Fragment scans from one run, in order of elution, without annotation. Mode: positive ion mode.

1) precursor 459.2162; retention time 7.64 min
83.055=6, 107.082=6, 109.102=27, 119.083=11, 123.078=6, 127.037=6, 133.099=10, 135.118=26, 136.118=6, 137.093=11, 137.153=6, 149.128=8, 151.146=11, 175.150=32, 193.156=35, 203.029=6, 211.168=100, 211.268=7, 212.172=12, 213.169=8, 301.225=9, 405.203=7

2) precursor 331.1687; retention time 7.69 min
67.053=10, 69.035=11, 69.069=7, 71.048=9, 81.033=7, 81.069=79, 83.082=11, 85.028=11, 85.062=13, 93.072=7, 95.084=10, 97.099=13, 98.101=8, 99.082=10, 109.026=8, 123.116=100, 133.101=7, 141.125=6, 149.136=7, 151.109=11, 169.121=19, 241.152=6

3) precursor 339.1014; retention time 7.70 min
69.034=5, 81.032=4, 91.056=4, 93.075=4, 95.091=4, 97.028=9, 107.082=4, 109.103=4, 117.035=4, 119.086=5, 121.103=6, 133.102=4, 135.119=7, 145.028=26, 147.116=7, 149.051=3, 173.136=6, 177.055=100, 178.058=13, 201.169=4, 218.162=4, 303.227=4

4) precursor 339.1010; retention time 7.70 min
69.037=5, 93.069=5, 95.084=15, 97.027=10, 97.066=3, 109.068=4, 109.100=8, 111.080=4, 117.033=4, 125.100=5, 131.089=4, 133.102=3, 135.114=7, 145.029=48, 146.026=7, 149.095=5, 161.129=6, 176.898=3, 177.055=100, 178.056=15, 267.245=4

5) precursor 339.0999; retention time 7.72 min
67.058=4, 81.034=4, 81.069=5, 85.028=4, 93.073=4, 95.085=7, 97.030=8, 107.084=5, 109.026=4, 109.101=4, 110.103=4, 121.100=6, 133.101=7, 145.028=38, 146.035=5, 147.116=4, 159.120=6, 163.154=4, 173.131=3, 177.055=100, 178.057=17, 179.148=4

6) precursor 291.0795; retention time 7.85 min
79.056=7, 83.048=8, 84.052=4, 89.036=10, 117.031=16, 135.047=19, 136.070=4, 145.037=11, 163.038=100, 164.042=8

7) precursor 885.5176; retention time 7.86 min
285.218=6, 389.235=16, 407.245=100, 408.247=45, 409.249=7, 409.293=4, 425.255=49, 426.250=12, 443.263=23, 617.590=3

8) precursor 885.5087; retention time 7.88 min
285.219=5, 389.232=11, 390.228=10, 407.243=100, 408.239=33, 425.249=38, 425.368=4, 426.247=8, 427.249=4, 443.255=13

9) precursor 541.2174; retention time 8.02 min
79.051=3, 89.024=3, 105.077=3, 121.098=24, 133.062=3, 149.060=25, 149.097=15, 159.048=3, 161.088=3, 167.105=23, 168.071=3, 168.117=5, 177.055=100, 178.061=14, 195.064=35, 196.068=6, 197.068=3, 279.133=4, 307.130=3, 325.135=5, 343.156=14, 344.161=9

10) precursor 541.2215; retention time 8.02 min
107.088=4, 121.065=6, 121.101=11, 149.060=20, 149.095=12, 150.061=7, 167.073=13, 167.105=23, 175.033=6, 177.054=100, 178.056=8, 179.057=4, 195.067=28, 196.066=6, 279.136=4, 297.150=5, 299.163=3, 325.139=6, 326.141=5, 343.154=17, 344.154=7, 524.964=7

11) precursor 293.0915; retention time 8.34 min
81.076=3, 91.054=4, 119.048=16, 125.057=4, 142.952=3, 147.044=100, 148.046=16, 169.061=3

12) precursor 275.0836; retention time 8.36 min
91.053=7, 119.048=16, 147.042=100, 148.047=11, 173.070=5

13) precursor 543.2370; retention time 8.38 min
81.068=4, 105.070=4, 123.118=14, 149.062=8, 151.110=5, 167.073=9, 169.122=61, 170.124=14, 175.040=6, 177.055=100, 178.052=9, 187.134=9, 195.063=18, 299.162=6, 317.172=8, 327.150=17, 328.160=5, 345.166=62, 346.175=19, 363.182=15

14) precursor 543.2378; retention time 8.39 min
81.070=4, 121.069=3, 123.115=12, 124.120=4, 149.060=11, 151.110=8, 167.068=10, 169.122=51, 170.130=7, 175.037=8, 177.054=100, 178.057=10, 187.132=11, 195.065=17, 327.159=13, 327.226=3, 345.170=46, 346.175=12, 363.176=10, 363.264=3, 364.173=4, 381.186=4

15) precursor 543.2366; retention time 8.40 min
81.068=3, 95.087=3, 121.064=6, 123.115=11, 149.060=16, 159.044=5, 167.070=11, 169.121=67, 170.123=11, 175.040=4, 177.053=100, 178.058=14, 179.064=3, 187.136=7, 195.066=22, 196.065=4, 317.170=5, 327.157=17, 345.168=71, 346.175=11, 363.179=16, 381.190=5

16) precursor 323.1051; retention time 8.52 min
83.049=4, 109.099=5, 111.042=5, 117.030=12, 137.062=5, 145.030=20, 146.031=7, 163.039=7, 177.054=100, 178.058=14, 245.165=5, 275.265=4

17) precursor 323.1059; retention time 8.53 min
71.072=1, 83.048=3, 89.038=2, 93.087=2, 111.044=2, 117.033=4, 129.052=2, 137.060=4, 145.027=30, 146.037=3, 163.047=3, 177.054=100, 178.056=15, 231.069=3

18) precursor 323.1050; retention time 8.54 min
81.075=1, 83.047=2, 89.038=2, 105.065=1, 107.083=1, 111.041=3, 117.034=4, 121.105=1, 137.061=1, 145.028=29, 146.032=4, 149.058=2, 163.041=2, 177.055=100, 178.058=12, 179.061=1, 231.062=2, 247.055=1

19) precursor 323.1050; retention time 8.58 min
83.048=1, 89.039=1, 95.086=1, 111.045=1, 117.032=4, 121.104=1, 137.058=1, 145.028=24, 146.028=2, 149.059=1, 163.036=2, 177.054=100, 178.058=10, 231.064=1

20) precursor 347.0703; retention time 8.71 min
153.017=4, 183.123=4, 258.079=3, 286.051=4, 300.046=5, 301.023=3, 317.030=9, 331.040=4, 332.052=100, 333.056=19, 347.075=99

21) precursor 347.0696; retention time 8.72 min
137.078=1, 153.013=1, 153.048=1, 178.029=2, 214.144=1, 258.052=1, 261.066=2, 269.091=1, 286.045=2, 287.050=1, 287.082=1, 289.031=2, 301.084=2, 301.123=1, 304.053=2, 305.061=2, 315.046=2, 317.031=6, 331.045=1, 332.053=100, 333.056=17, 334.054=3

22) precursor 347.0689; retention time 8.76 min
153.014=3, 258.047=2, 286.048=2, 287.049=1, 289.036=1, 301.080=1, 303.059=1, 304.050=1, 314.046=2, 315.046=3, 316.049=1, 317.029=6, 331.042=3, 332.052=100, 333.055=16, 334.060=2

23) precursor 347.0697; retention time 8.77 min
153.019=1, 167.031=1, 258.049=2, 259.077=1, 286.044=3, 287.040=1, 289.034=3, 297.033=1, 304.055=2, 314.038=6, 315.055=4, 317.029=7, 318.031=1, 331.048=5, 332.053=100, 333.055=14, 334.058=2, 347.075=95

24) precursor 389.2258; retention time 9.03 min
69.068=30, 79.052=28, 81.069=100, 93.071=62, 95.086=65, 105.068=63, 107.085=54, 109.101=45, 119.085=57, 121.102=49, 131.085=47, 133.099=47, 135.115=37, 145.100=50, 147.116=49, 149.132=31, 157.100=30, 159.117=47, 173.132=27, 211.145=29, 225.158=30, 267.209=52

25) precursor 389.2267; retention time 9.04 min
81.069=100, 93.070=91, 95.086=99, 105.069=52, 107.085=75, 109.099=44, 117.071=34, 119.083=61, 121.102=47, 131.085=48, 133.101=54, 135.116=34, 145.101=53, 147.114=49, 157.101=32, 159.115=35, 161.129=29, 169.101=32, 175.149=26, 211.148=27, 267.210=34, 285.219=36

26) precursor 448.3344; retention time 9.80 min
84.081=17, 144.102=35, 145.106=6, 201.154=5, 430.332=100, 431.337=36, 431.392=15, 448.337=36

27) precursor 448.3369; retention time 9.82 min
73.051=4, 84.080=26, 95.086=5, 144.102=33, 145.103=5, 207.168=4, 407.277=4, 430.330=100, 431.339=29, 432.370=6

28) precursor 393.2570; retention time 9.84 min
81.070=41, 83.085=22, 93.074=22, 95.085=100, 107.085=33, 109.100=70, 119.085=21, 121.100=42, 123.115=45, 133.101=20, 135.116=41, 137.130=15, 147.116=20, 149.130=45, 159.116=24, 161.131=19, 163.146=27, 175.145=21, 189.158=16, 215.178=15, 271.238=16, 289.250=44

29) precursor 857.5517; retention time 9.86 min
271.243=8, 271.297=3, 289.253=3, 307.262=7, 307.316=3, 375.252=17, 376.245=4, 393.262=100, 394.266=25, 395.251=4, 411.275=33, 412.277=6, 429.281=10, 429.334=6, 470.411=3

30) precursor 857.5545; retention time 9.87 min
271.241=8, 289.255=4, 290.240=3, 307.271=3, 375.255=15, 376.254=5, 393.262=100, 394.269=23, 394.328=5, 395.258=5, 411.271=33, 412.277=10, 429.286=11, 446.443=2, 582.004=2

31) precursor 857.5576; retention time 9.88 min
271.245=10, 289.253=5, 307.272=4, 308.279=3, 375.256=26, 376.252=9, 393.265=100, 394.266=22, 395.276=3, 411.274=32, 412.275=10, 429.280=11, 430.302=4

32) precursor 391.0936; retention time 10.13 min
81.069=50, 93.067=44, 95.085=100, 109.103=80, 119.083=37, 121.097=64, 123.117=82, 133.099=40, 135.118=27, 137.135=34, 147.117=45, 149.130=37, 161.141=27, 163.148=30, 173.134=34, 215.179=30, 271.246=51, 289.250=97, 333.064=72, 358.066=56, 361.055=69, 376.077=92

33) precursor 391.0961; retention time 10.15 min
81.070=3, 93.070=4, 95.087=4, 107.085=3, 109.104=4, 121.100=3, 123.116=5, 135.115=3, 161.137=4, 163.146=3, 177.159=3, 271.246=4, 289.255=8, 333.064=11, 334.066=4, 358.067=17, 361.056=25, 362.056=4, 375.068=5, 376.078=29, 377.077=5, 391.100=100

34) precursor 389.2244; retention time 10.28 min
81.069=17, 93.068=14, 95.088=19, 107.086=13, 119.088=19, 121.099=16, 145.103=22, 147.124=16, 159.112=16, 161.131=13, 173.129=13, 185.127=14, 211.144=11, 227.180=15, 267.214=22, 285.224=14, 333.058=62, 358.069=55, 361.053=97, 375.074=33, 376.079=100, 377.086=13

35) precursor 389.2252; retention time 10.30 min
81.070=39, 93.071=45, 95.086=52, 105.069=32, 107.085=38, 109.103=38, 119.088=26, 121.101=26, 133.100=42, 135.114=28, 145.101=33, 147.117=29, 159.117=27, 161.131=34, 201.166=29, 267.209=49, 285.222=45, 333.059=38, 358.066=54, 361.055=86, 375.072=30, 376.077=100

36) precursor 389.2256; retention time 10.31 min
67.054=55, 81.068=51, 93.070=98, 95.084=98, 105.069=52, 107.085=65, 109.100=81, 119.084=65, 121.102=70, 133.100=63, 135.117=52, 145.101=100, 147.116=78, 159.117=79, 173.134=65, 201.163=49, 211.151=63, 267.211=82, 285.222=84, 358.065=58, 361.057=62, 376.076=71

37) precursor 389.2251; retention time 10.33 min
79.053=42, 81.069=71, 93.070=62, 95.085=100, 105.070=55, 107.086=77, 109.101=72, 119.086=77, 121.099=48, 133.101=43, 135.115=47, 145.100=59, 147.115=62, 159.115=59, 161.131=39, 173.132=49, 185.133=35, 211.149=38, 225.164=36, 267.210=88, 285.222=57, 376.082=39

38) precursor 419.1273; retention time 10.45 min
109.096=4, 121.105=5, 133.101=8, 145.098=4, 199.148=4, 213.179=3, 312.736=3, 343.077=4, 358.099=4, 358.150=5, 371.067=9, 372.076=4, 373.085=6, 386.098=8, 387.095=3, 389.094=36, 390.082=13, 403.107=5, 404.116=13, 405.111=6, 405.219=4, 419.131=100

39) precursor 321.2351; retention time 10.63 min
67.053=27, 69.068=23, 79.054=32, 81.070=72, 93.070=40, 95.086=100, 105.069=20, 107.084=60, 109.100=61, 119.083=43, 121.102=49, 123.116=25, 133.102=22, 135.116=45, 145.100=20, 147.112=30, 149.131=32, 161.130=22, 163.144=23, 173.130=18, 175.150=27, 201.161=31

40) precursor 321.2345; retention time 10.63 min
67.053=28, 69.068=21, 81.069=90, 83.085=27, 93.071=41, 95.084=100, 105.070=28, 107.085=55, 109.100=82, 119.085=26, 121.100=59, 123.117=28, 133.101=46, 135.116=42, 147.114=37, 149.130=31, 161.133=27, 173.134=23, 175.145=30, 187.149=20, 201.158=24, 257.226=20

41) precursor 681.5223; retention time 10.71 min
259.241=1, 269.225=1, 277.248=5, 287.236=5, 288.236=1, 305.246=61, 306.250=12, 307.252=2, 323.257=100, 324.259=20, 325.261=2, 341.266=2

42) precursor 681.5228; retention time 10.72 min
259.242=1, 269.227=1, 277.252=5, 287.238=5, 288.241=1, 305.246=62, 306.250=13, 307.256=1, 323.257=100, 324.261=20, 325.261=2, 341.266=3

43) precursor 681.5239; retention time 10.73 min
259.235=1, 269.225=1, 277.250=5, 278.251=1, 287.240=6, 288.241=1, 305.247=63, 306.250=14, 307.253=1, 323.258=100, 324.262=20, 325.264=2, 341.265=2

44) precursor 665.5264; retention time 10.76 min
125.089=5, 151.109=5, 259.246=8, 272.236=6, 277.255=5, 278.260=5, 287.239=6, 289.250=16, 290.276=5, 305.246=97, 306.257=18, 307.261=11, 323.257=100, 324.265=26, 325.261=7, 341.263=4

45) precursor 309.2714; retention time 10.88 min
67.057=20, 69.070=32, 79.053=21, 81.068=91, 83.085=39, 93.069=28, 95.086=100, 96.088=13, 97.101=18, 107.083=50, 109.101=80, 119.084=11, 121.099=55, 123.117=32, 133.098=14, 135.117=38, 149.133=28, 163.152=22, 175.144=12, 217.187=12, 273.247=15, 291.272=12

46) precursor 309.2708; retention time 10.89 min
67.054=29, 69.070=39, 79.053=18, 81.069=82, 83.084=23, 91.055=10, 93.070=41, 95.085=100, 97.100=19, 107.085=44, 109.101=73, 110.104=10, 111.115=8, 119.082=16, 121.100=42, 123.115=37, 135.115=34, 137.134=10, 147.115=17, 149.133=24, 163.147=18, 273.258=9

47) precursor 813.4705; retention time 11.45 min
109.100=2, 149.154=3, 161.123=3, 173.132=2, 187.152=3, 257.224=22, 258.226=5, 258.269=2, 267.210=11, 285.223=17, 286.224=7, 303.232=21, 304.235=8, 361.097=2, 361.234=23, 362.237=10, 371.216=17, 372.236=5, 389.230=100, 390.238=29, 391.238=4, 407.240=7

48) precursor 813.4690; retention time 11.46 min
109.103=2, 123.118=2, 135.114=2, 145.099=2, 159.118=2, 201.167=4, 257.227=17, 258.234=2, 267.208=12, 285.221=25, 286.223=5, 303.231=16, 304.232=5, 361.235=17, 362.240=5, 371.224=11, 372.216=3, 389.230=100, 390.236=19, 391.230=4, 407.239=8, 408.239=2

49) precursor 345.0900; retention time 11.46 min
153.020=9, 284.066=100, 285.070=12, 287.061=14, 288.062=9, 299.062=35, 300.057=13, 301.064=21, 311.059=24, 312.063=16, 315.048=49, 316.047=8, 320.184=7, 329.068=31, 330.073=20, 331.057=9

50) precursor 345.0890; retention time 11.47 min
119.094=8, 159.078=12, 173.123=9, 241.077=8, 256.075=12, 256.102=14, 284.068=100, 285.067=26, 287.056=15, 299.055=51, 300.055=28, 301.066=34, 311.054=14, 312.061=40, 315.047=88, 316.058=19, 329.065=48, 330.071=42

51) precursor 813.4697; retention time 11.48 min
213.129=2, 229.190=3, 247.170=2, 257.224=22, 258.223=5, 267.212=12, 269.212=2, 285.217=24, 286.223=3, 303.232=19, 304.256=5, 347.217=4, 361.238=19, 362.240=3, 371.226=13, 372.234=4, 389.231=100, 390.236=38, 391.232=6, 407.237=6, 408.246=3, 409.235=2

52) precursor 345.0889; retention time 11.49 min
107.113=9, 255.062=13, 256.072=10, 281.127=6, 283.069=10, 284.067=100, 285.074=15, 287.054=9, 299.053=68, 300.064=31, 301.062=12, 311.062=17, 312.062=38, 313.064=8, 315.051=82, 316.057=19, 329.063=77, 330.071=45, 331.061=9

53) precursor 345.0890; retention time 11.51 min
254.097=9, 255.058=20, 256.072=10, 271.043=8, 283.062=8, 284.066=100, 285.069=23, 287.058=21, 299.059=41, 300.060=17, 301.063=22, 311.050=10, 311.132=8, 312.060=26, 313.055=9, 315.049=91, 316.047=13, 316.133=8, 329.058=42, 329.939=10, 330.067=37, 331.080=9

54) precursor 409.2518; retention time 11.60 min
67.052=17, 81.069=41, 93.069=30, 95.085=100, 107.085=49, 109.101=80, 119.087=23, 121.102=66, 123.116=34, 133.101=18, 135.116=54, 147.115=28, 149.135=32, 161.133=24, 173.132=22, 175.148=18, 187.144=18, 189.161=17, 259.243=29, 269.225=44, 287.239=42, 305.247=65

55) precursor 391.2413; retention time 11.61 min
81.071=55, 93.069=41, 95.085=100, 105.068=33, 107.084=57, 109.102=79, 119.084=43, 121.101=53, 123.115=54, 133.100=41, 135.115=64, 137.094=24, 145.100=27, 147.115=50, 149.131=51, 161.132=39, 163.147=35, 173.130=36, 175.148=36, 269.223=62, 287.238=34, 289.250=46

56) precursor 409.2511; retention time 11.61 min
81.070=35, 93.072=20, 95.085=100, 107.085=50, 109.100=64, 119.084=23, 121.102=42, 123.118=36, 133.100=27, 135.114=34, 137.131=18, 147.120=28, 149.133=28, 161.134=18, 163.147=33, 175.150=23, 189.159=19, 213.162=23, 259.241=28, 269.227=36, 287.239=57, 305.243=54

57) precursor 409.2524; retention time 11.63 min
81.069=51, 93.070=26, 95.086=100, 97.102=21, 107.086=45, 109.101=85, 119.089=30, 121.099=50, 123.118=25, 133.103=27, 135.116=62, 149.131=42, 159.114=27, 161.132=32, 163.146=37, 173.130=21, 175.148=45, 189.162=25, 259.237=29, 269.227=42, 287.238=69, 305.250=48

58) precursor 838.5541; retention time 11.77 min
231.195=5, 271.242=37, 272.251=7, 375.252=100, 376.259=16, 376.324=6, 393.257=8, 394.270=5, 410.289=13, 428.296=60, 429.290=12, 514.371=6

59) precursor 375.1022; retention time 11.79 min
69.068=25, 79.055=23, 81.069=100, 93.069=51, 95.086=75, 105.070=45, 107.086=64, 109.100=46, 119.085=62, 121.101=98, 123.117=39, 133.100=35, 135.116=58, 145.099=22, 147.116=58, 149.132=54, 161.131=69, 163.146=42, 215.179=41, 271.240=52, 360.084=23, 375.105=50

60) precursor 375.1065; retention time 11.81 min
81.069=88, 93.071=40, 95.084=69, 105.069=27, 107.085=50, 109.100=53, 119.085=52, 121.101=100, 123.114=39, 133.101=37, 135.114=61, 145.102=20, 147.116=43, 149.133=44, 159.118=25, 161.131=38, 163.149=25, 175.149=21, 215.179=30, 271.242=66, 272.244=18, 375.108=48

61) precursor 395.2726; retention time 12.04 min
67.053=29, 69.069=24, 81.069=70, 83.084=21, 93.070=20, 95.085=100, 97.102=17, 107.084=37, 109.101=79, 121.101=54, 123.116=44, 135.117=59, 137.132=20, 147.116=13, 149.131=37, 161.133=15, 163.146=36, 177.163=22, 191.178=13, 217.193=18, 273.255=40, 291.267=38

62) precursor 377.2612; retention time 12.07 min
67.057=9, 81.069=19, 93.069=13, 95.085=20, 107.085=20, 109.103=15, 121.100=18, 123.117=9, 135.116=18, 147.115=7, 149.131=9, 161.132=9, 273.259=10, 314.079=10, 317.061=8, 330.070=9, 345.058=59, 346.062=35, 360.079=68, 361.086=50, 362.090=9, 375.105=100

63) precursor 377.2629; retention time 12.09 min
69.069=10, 81.068=40, 93.069=12, 95.085=21, 105.068=10, 107.084=26, 109.101=26, 119.082=15, 121.100=27, 122.102=9, 123.117=14, 135.117=21, 147.120=14, 149.132=15, 161.131=14, 163.144=11, 315.080=9, 345.062=59, 346.065=30, 360.082=57, 361.087=58, 375.104=100

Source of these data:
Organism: Eremophila galeata
MS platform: micrOTOF-Q II
Sample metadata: phylogenetic clade: h11; setting: eremean; material: leaf extract
Dataset: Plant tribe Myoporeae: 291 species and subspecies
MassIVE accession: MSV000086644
